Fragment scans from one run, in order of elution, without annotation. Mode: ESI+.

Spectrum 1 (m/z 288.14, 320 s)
136.005	23
138.008	15
151.115	33
158.114	11
168.072	359
168.951	15
174.038	16
185.019	12
188.008	13
190.140	11
200.110	14
204.104	13
214.100	14
216.137	28
224.172	12
226.257	31
228.143	49
230.072	12
232.125	13
234.109	187
235.218	12
242.140	56
243.123	38
244.129	114
245.185	21
245.976	14
252.129	367
258.083	18
259.216	12
260.175	44
269.154	29
270.086	999
270.989	103
272.195	13
273.271	14
278.933	28

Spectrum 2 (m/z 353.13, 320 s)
196.130	17
221.112	15
222.138	16
248.983	20
252.134	17
254.975	16
263.953	17
266.172	24
274.941	17
278.153	18
279.126	27
281.303	18
286.994	14
289.060	32
290.193	32
291.117	65
292.052	27
293.091	48
293.970	27
299.186	19
305.211	21
306.212	30
307.076	136
308.109	62
309.123	93
309.934	34
316.146	20
317.066	122
318.224	38
321.245	35
324.240	19
325.102	38
334.127	197
335.129	999
336.110	176
344.029	34

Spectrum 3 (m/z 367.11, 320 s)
210.168	22
232.147	16
236.175	15
240.038	15
248.003	14
249.098	19
268.188	16
275.182	17
277.042	19
280.130	22
287.156	29
288.248	22
289.144	19
291.102	15
292.061	18
293.117	19
294.233	31
295.149	44
303.078	38
304.329	37
305.061	44
306.213	41
307.230	26
309.259	17
320.198	49
321.130	102
322.100	80
323.101	133
330.097	32
331.095	147
332.016	21
339.030	22
348.066	214
349.089	999
350.043	203
357.884	24

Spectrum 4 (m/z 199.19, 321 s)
68.910	30
69.963	41
81.047	30
81.876	23
83.084	43
84.037	25
84.881	35
97.017	68
98.005	64
107.044	36
108.089	44
110.989	43
114.076	57
116.080	219
122.005	27
125.106	27
129.119	33
136.110	29
136.915	38
138.022	31
139.044	104
143.081	24
152.989	184
154.149	58
155.012	44
156.070	42
157.030	53
157.898	373
162.958	122
167.125	64
169.026	39
171.028	100
181.043	999
181.923	192
187.919	26
190.102	76

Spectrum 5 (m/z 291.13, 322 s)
138.101	17
166.132	63
168.067	84
169.119	25
185.172	15
190.091	14
201.115	14
203.148	28
209.091	19
217.114	29
219.133	22
227.131	20
228.088	17
229.194	27
230.118	29
231.096	58
232.034	26
233.041	19
234.101	41
244.151	33
245.101	82
245.975	65
247.111	90
248.067	29
252.148	50
255.083	23
256.090	14
258.055	14
259.101	24
260.199	14
260.958	15
262.922	22
272.102	203
273.102	999
274.163	115
281.915	20

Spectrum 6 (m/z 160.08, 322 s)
74.951	12
88.033	19
97.987	133
99.058	12
114.108	85
115.070	26
117.950	12
118.981	11
128.077	29
131.896	34
142.044	999
143.110	103
144.170	55

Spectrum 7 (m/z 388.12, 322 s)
202.233	24
205.067	18
245.918	21
262.166	21
268.150	20
272.102	28
282.295	25
283.322	25
288.083	25
290.193	17
307.063	24
308.354	16
310.178	29
315.235	33
324.126	47
325.085	21
326.233	61
328.009	27
329.215	26
334.097	21
335.292	38
340.255	28
342.152	121
343.124	84
344.122	169
345.238	25
352.165	145
352.975	182
358.061	23
360.207	44
361.041	19
366.304	25
369.124	49
370.135	999
371.057	387
378.827	47

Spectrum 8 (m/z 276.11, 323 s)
146.056	37
154.076	17
164.001	24
172.187	15
174.093	26
188.083	51
190.138	28
200.118	25
202.069	35
202.905	28
204.101	43
205.228	16
214.122	111
215.128	21
216.071	109
217.021	43
218.156	62
220.237	33
225.137	16
230.156	173
231.090	75
232.153	245
233.132	59
234.191	43
234.905	17
240.129	80
244.109	31
244.742	28
246.301	53
247.226	20
248.149	63
257.221	87
258.135	999
259.065	247
261.218	39
266.713	43

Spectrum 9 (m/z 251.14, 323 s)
110.069	13
117.023	18
138.028	59
145.984	13
149.027	14
159.016	12
161.181	18
161.978	14
162.945	22
164.019	28
167.147	19
176.110	38
176.913	31
178.117	22
180.180	12
188.127	12
189.138	224
191.019	60
192.132	62
193.143	20
195.174	14
204.207	23
205.019	125
206.174	75
207.057	144
208.182	16
209.220	31
215.146	45
216.229	38
218.960	40
221.223	28
223.144	95
232.084	51
233.073	999
234.143	155
235.036	14

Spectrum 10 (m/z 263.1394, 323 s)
157.150	16
159.898	14
164.005	26
174.915	23
176.207	21
178.028	19
178.963	15
189.099	40
191.154	38
192.081	15
199.138	16
199.800	25
201.094	68
202.099	26
203.136	45
204.086	36
206.026	19
207.039	27
215.926	14
217.106	144
218.045	49
219.151	183
220.141	36
221.031	80
222.003	15
226.958	25
231.136	43
233.191	56
234.230	18
235.241	76
244.090	111
245.131	999
246.158	192
247.117	27
247.980	14
254.273	16

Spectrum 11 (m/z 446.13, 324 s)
248.300	22
259.238	29
274.152	35
298.252	21
342.167	33
345.188	26
348.936	27
357.243	49
358.203	45
360.357	25
364.363	20
366.140	35
374.122	23
382.140	43
383.143	60
384.188	45
385.001	75
386.235	41
388.198	22
392.932	90
397.247	21
400.094	127
401.036	96
402.240	134
403.065	35
409.196	23
410.063	227
410.933	260
413.346	28
414.278	28
418.039	28
424.814	23
427.090	143
428.086	999
428.916	590
437.037	56

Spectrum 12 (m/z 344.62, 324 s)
135.970	27
188.005	30
226.973	31
231.171	31
239.141	31
244.223	30
250.204	31
257.107	36
265.852	48
270.112	52
272.999	27
273.801	27
280.059	64
281.195	51
282.163	71
282.990	52
284.093	62
285.018	70
286.013	26
291.028	33
298.092	166
299.089	144
300.074	132
301.185	86
302.209	28
302.922	45
308.064	156
308.996	196
310.151	33
313.018	42
315.947	35
317.180	44
326.112	989
327.039	999
328.105	85
335.877	30

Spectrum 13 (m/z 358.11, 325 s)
166.042	22
256.068	18
260.183	20
266.094	18
267.223	17
268.770	22
270.240	27
274.245	23
276.267	20
278.237	44
279.985	26
286.178	32
294.293	38
295.149	35
296.150	61
297.199	30
298.044	81
302.195	18
304.243	20
305.048	21
311.053	58
311.964	131
313.145	70
314.114	174
315.116	24
316.056	22
321.051	26
322.072	127
322.993	114
326.007	43
326.702	20
330.120	43
339.120	302
340.022	999
340.998	335
349.146	19

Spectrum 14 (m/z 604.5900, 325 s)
293.919	21
376.888	32
424.167	30
443.029	36
471.992	34
486.885	53
490.150	22
524.413	63
540.178	57
540.944	27
541.486	26
542.319	72
543.340	51
544.463	31
551.319	41
552.133	33
558.095	56
559.057	25
560.202	157
561.187	160
563.125	25
563.960	25
568.042	69
568.858	143
570.147	21
571.732	22
572.906	25
577.510	38
582.696	26
585.404	30
586.129	999
587.045	691
588.155	61
593.990	22
595.015	53
595.905	29

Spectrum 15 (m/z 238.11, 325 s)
112.060	39
123.869	46
150.179	25
152.108	25
154.004	15
155.990	13
160.106	12
164.104	22
168.077	14
175.087	17
176.129	49
176.935	13
178.226	70
178.973	17
179.968	13
187.147	12
192.046	999
193.187	34
194.108	68
196.087	22
202.095	29
203.114	18
206.120	28
208.028	14
210.043	52
218.124	13
220.056	461
220.966	128

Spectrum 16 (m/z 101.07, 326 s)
56.028	15
57.967	11
59.915	999
70.905	20
73.003	106
73.949	186
82.953	605
83.911	222

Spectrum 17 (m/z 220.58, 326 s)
99.982	14
149.911	13
160.072	21
161.030	13
161.974	25
163.912	19
165.152	13
174.047	51
175.101	65
175.996	56
177.060	63
177.983	46
178.965	34
188.017	10
190.007	13
191.179	15
192.030	55
193.172	20
202.056	186
203.090	999
204.036	35
205.126	10

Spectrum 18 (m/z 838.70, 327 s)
265.111	76
310.988	101
339.173	104
342.199	75
347.144	87
393.167	108
406.451	76
411.048	112
416.129	70
421.089	74
422.154	80
425.316	87
440.142	74
492.934	87
562.392	89
595.240	150
636.421	83
644.377	182
680.910	80
684.254	197
721.415	129
736.290	198
761.804	83
766.978	69
774.403	212
777.391	178
785.864	127
794.359	75
795.304	200
796.954	73
802.053	90
806.548	110
807.063	79
820.131	999
820.973	363
821.504	80

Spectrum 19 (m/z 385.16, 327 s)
208.866	11
216.052	11
237.139	11
256.156	18
260.127	13
261.069	11
288.093	13
295.223	18
296.200	17
303.908	15
307.221	11
313.217	23
320.209	23
321.272	19
322.178	21
323.017	33
325.012	53
325.992	11
326.669	12
331.060	39
339.039	109
340.127	39
341.074	133
342.041	28
349.117	128
350.060	27
353.063	15
355.317	14
357.212	33
367.058	999
368.108	210
376.152	21

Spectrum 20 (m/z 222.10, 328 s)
72.883	49
83.882	16
101.954	253
104.939	12
129.951	53
146.957	32
147.995	999
158.034	30
161.989	29
164.125	27
175.067	12
176.042	21
176.992	18
178.096	43
179.943	73
203.042	196
204.078	334
204.932	17
207.122	27

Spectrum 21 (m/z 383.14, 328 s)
180.157	12
195.894	18
226.179	14
237.159	11
240.180	12
252.270	16
270.155	12
277.129	17
282.988	13
294.111	12
302.964	13
303.961	11
306.285	12
309.071	14
311.026	11
319.104	57
320.129	15
321.182	53
322.040	22
323.181	39
326.185	16
329.081	28
337.162	146
338.105	21
339.109	123
341.125	15
347.072	104
348.066	36
351.094	25
354.223	11
355.067	25
360.258	12
364.247	23
365.089	999
366.147	133
374.298	11

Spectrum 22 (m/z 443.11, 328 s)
195.032	20
241.085	20
311.103	25
316.966	17
327.382	24
340.372	17
342.330	17
350.990	21
352.035	18
353.924	24
354.984	22
363.041	33
371.190	24
378.983	26
380.067	18
381.186	37
382.116	71
383.114	47
383.937	32
385.982	17
388.986	30
390.280	19
396.055	61
397.115	144
398.135	66
399.229	124
400.060	32
406.210	47
407.073	226
408.024	48
411.093	26
424.123	355
425.115	999
426.130	266
433.315	32
434.208	41

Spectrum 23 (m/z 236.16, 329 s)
85.982	46
90.920	11
106.946	13
110.040	13
126.062	16
136.048	10
138.027	43
140.103	25
146.165	19
150.185	44
150.912	14
162.113	21
164.111	34
174.050	34
176.126	72
176.988	34
178.127	59
179.116	30
180.139	72
190.010	149
191.155	60
192.109	157
193.041	28
194.196	94
195.079	19
200.000	35
203.039	20
206.039	30
208.119	40
209.163	15
212.791	35
214.139	32
218.093	999
219.056	123
221.164	17
226.934	26

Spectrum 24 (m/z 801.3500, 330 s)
288.292	96
331.220	46
351.029	64
375.950	36
413.050	76
448.549	32
471.071	45
480.054	45
496.182	53
576.083	55
580.327	32
588.304	49
597.403	30
657.485	61
658.380	66
702.221	43
712.247	67
720.871	46
721.499	81
738.211	40
739.062	69
742.326	72
743.764	44
746.939	79
753.143	42
757.372	183
764.544	56
765.104	36
766.048	50
771.417	80
774.478	206
778.756	37
783.078	999
783.882	112
791.705	31
793.588	37

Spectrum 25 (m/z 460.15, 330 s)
270.023	24
299.312	24
312.223	20
342.251	26
355.257	26
356.144	29
362.303	29
372.052	23
374.323	29
380.067	27
383.307	39
388.250	29
396.055	61
397.393	37
398.211	82
399.176	21
400.205	32
401.344	31
406.984	48
412.835	35
414.201	131
415.297	88
416.195	70
417.265	54
423.191	83
424.073	220
425.055	278
426.292	37
427.261	22
432.475	31
433.155	24
441.142	481
442.215	999
443.110	613
450.355	35
451.315	39

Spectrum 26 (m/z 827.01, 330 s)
248.988	91
319.199	80
320.709	187
374.305	173
391.083	89
411.150	106
427.287	163
481.013	80
507.184	89
508.282	73
531.418	70
551.328	89
600.064	73
600.583	81
637.885	87
698.686	103
743.809	78
746.500	122
754.473	149
756.312	132
764.983	501
766.187	144
768.059	119
772.098	86
772.901	230
780.941	101
782.391	122
783.731	100
789.977	73
790.588	79
791.563	85
796.625	357
808.107	740
808.906	999
809.574	297
817.023	132

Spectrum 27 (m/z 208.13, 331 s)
93.916	11
98.088	41
109.904	15
114.084	21
115.942	13
120.000	12
121.159	23
122.028	16
126.053	16
130.983	20
132.968	11
135.082	16
135.982	23
137.085	13
147.069	21
148.081	79
149.078	28
150.189	35
151.028	12
152.054	34
162.087	173
164.045	30
164.997	49
166.088	106
166.875	28
172.117	11
176.062	37
177.157	13
178.038	18
179.213	14
179.973	94
190.019	999
191.130	174
193.087	16
199.067	69
199.941	12

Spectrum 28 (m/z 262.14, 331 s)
132.940	23
156.023	25
162.104	22
164.076	25
174.001	47
176.040	43
178.046	47
186.077	22
188.016	43
188.825	22
190.053	33
200.004	47
201.082	34
202.082	95
203.075	59
204.046	40
204.961	27
206.206	22
215.118	37
216.131	180
217.144	52
218.112	185
219.070	77
220.190	175
220.864	21
226.061	46
227.059	31
230.218	30
232.181	35
233.172	39
234.189	105
241.298	27
244.106	999
245.106	346
247.139	30
248.203	20

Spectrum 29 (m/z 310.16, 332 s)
147.916	20
149.960	20
163.957	22
179.974	32
191.997	22
205.963	23
210.233	30
218.210	21
222.178	34
228.165	17
233.216	21
235.217	23
236.201	25
246.112	43
247.059	25
248.172	92
249.183	30
250.093	80
251.098	33
253.062	19
254.143	25
263.185	34
264.082	191
265.156	57
266.132	115
266.981	51
268.313	19
273.955	114
278.023	37
280.135	23
282.167	29
291.160	106
292.089	999
293.001	144
300.902	30
310.156	275

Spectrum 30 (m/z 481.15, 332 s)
223.019	19
231.059	17
290.115	22
348.176	18
355.142	17
375.249	57
381.270	19
382.918	20
399.293	22
400.019	36
401.121	53
402.191	21
406.424	22
409.043	20
416.237	19
416.977	64
418.194	46
419.219	102
420.203	35
421.233	28
425.952	30
427.043	17
433.005	21
434.365	74
435.130	106
436.265	102
437.167	91
438.002	17
443.983	34
445.009	203
446.066	55
451.172	25
462.150	546
463.122	999
464.104	158
471.545	17

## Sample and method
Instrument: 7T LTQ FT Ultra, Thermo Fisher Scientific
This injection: method: reverse phase LC, positive ESI, FT-ICR; run type: pooled QC
Title: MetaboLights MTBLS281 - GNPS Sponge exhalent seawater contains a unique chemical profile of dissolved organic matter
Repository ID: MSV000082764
